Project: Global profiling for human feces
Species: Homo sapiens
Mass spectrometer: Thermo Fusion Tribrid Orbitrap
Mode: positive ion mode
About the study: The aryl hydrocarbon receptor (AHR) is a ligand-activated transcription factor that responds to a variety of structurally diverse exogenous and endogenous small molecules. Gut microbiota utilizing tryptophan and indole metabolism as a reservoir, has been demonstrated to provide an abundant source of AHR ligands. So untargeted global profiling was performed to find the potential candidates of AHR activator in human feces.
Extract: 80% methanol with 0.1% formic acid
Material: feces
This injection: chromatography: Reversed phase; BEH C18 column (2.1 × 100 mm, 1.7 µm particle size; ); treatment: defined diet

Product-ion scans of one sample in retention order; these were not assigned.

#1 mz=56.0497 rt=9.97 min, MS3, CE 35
54.061 / 100

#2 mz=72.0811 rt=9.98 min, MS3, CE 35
72.081 / 100
57.058 / 26
55.055 / 21
56.050 / 21
70.066 / 12
65.665 / 8

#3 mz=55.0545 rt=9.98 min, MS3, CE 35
50.959 / 100

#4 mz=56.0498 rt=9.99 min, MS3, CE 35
56.050 / 100

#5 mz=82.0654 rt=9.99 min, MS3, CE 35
69.625 / 100
70.398 / 98
67.055 / 85
55.055 / 85

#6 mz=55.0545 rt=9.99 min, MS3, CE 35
51.552 / 100

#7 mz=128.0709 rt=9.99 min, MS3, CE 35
123.075 / 100
68.276 / 77

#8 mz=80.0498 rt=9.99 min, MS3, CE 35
80.050 / 100
53.039 / 14

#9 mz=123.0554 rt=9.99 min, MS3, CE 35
80.050 / 100
74.626 / 56
75.502 / 44

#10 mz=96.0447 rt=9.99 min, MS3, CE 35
96.045 / 100
68.465 / 40
88.997 / 34

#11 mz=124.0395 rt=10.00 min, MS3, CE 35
124.040 / 100
80.050 / 43
78.034 / 27
96.045 / 10
80.726 / 6

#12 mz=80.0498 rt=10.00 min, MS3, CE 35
80.050 / 100
53.039 / 17
74.410 / 2

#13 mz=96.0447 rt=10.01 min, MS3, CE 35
96.045 / 100
78.034 / 20
68.050 / 7
64.427 / 4

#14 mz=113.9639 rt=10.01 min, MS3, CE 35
72.938 / 100
64.050 / 13
59.431 / 12
59.165 / 11

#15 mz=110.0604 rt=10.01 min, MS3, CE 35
110.060 / 100
59.534 / 40
75.588 / 37
62.061 / 36

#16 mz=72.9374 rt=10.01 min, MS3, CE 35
72.938 / 100
55.935 / 35
66.951 / 30
57.511 / 29

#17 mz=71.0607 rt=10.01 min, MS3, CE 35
71.061 / 100
56.037 / 49
55.029 / 46
54.430 / 25
55.659 / 22

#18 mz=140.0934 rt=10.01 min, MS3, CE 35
71.061 / 100
140.094 / 94
134.331 / 85

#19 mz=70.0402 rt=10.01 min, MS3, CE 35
65.911 / 100
66.577 / 97
50.227 / 92
63.646 / 87
60.383 / 85
52.640 / 81
51.203 / 80
52.893 / 79
53.418 / 79
51.539 / 78
54.551 / 77
64.657 / 77
52.306 / 72
50.671 / 71
52.817 / 70

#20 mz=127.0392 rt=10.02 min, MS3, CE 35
127.039 / 100
53.039 / 11

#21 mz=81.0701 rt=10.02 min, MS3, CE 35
53.039 / 100
79.054 / 97
51.655 / 53

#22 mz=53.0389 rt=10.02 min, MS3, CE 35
51.023 / 100

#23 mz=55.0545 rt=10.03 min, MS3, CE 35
51.106 / 100
53.346 / 93
51.915 / 92
52.042 / 92
52.313 / 90
53.427 / 89
50.266 / 82

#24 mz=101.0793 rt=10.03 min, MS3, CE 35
73.127 / 100
56.637 / 93
53.848 / 77
68.007 / 76

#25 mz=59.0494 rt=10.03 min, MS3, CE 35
56.089 / 100
56.988 / 99
57.292 / 98
52.360 / 96
57.162 / 95
56.059 / 94
53.258 / 94
54.342 / 88
57.072 / 87
54.746 / 85
55.328 / 81

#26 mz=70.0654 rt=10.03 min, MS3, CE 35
70.065 / 100
68.545 / 7

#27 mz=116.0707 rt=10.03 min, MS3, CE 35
96.855 / 100
68.232 / 98
112.996 / 92
70.886 / 91
52.576 / 91
75.146 / 89
87.529 / 87
78.169 / 85
79.493 / 81
86.892 / 81
91.329 / 80
55.572 / 80
75.525 / 80
91.593 / 80
61.686 / 79
98.153 / 79
104.735 / 78
101.789 / 77
73.798 / 77
102.142 / 75
99.093 / 73
72.040 / 71

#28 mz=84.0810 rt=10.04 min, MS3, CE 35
84.081 / 100
56.050 / 46
82.065 / 7
55.055 / 6
79.813 / 3

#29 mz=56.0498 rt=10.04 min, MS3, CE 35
50.606 / 100
52.447 / 94
51.514 / 88
54.293 / 85
51.105 / 82

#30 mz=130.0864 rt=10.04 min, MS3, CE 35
55.009 / 100
106.336 / 91
53.423 / 83
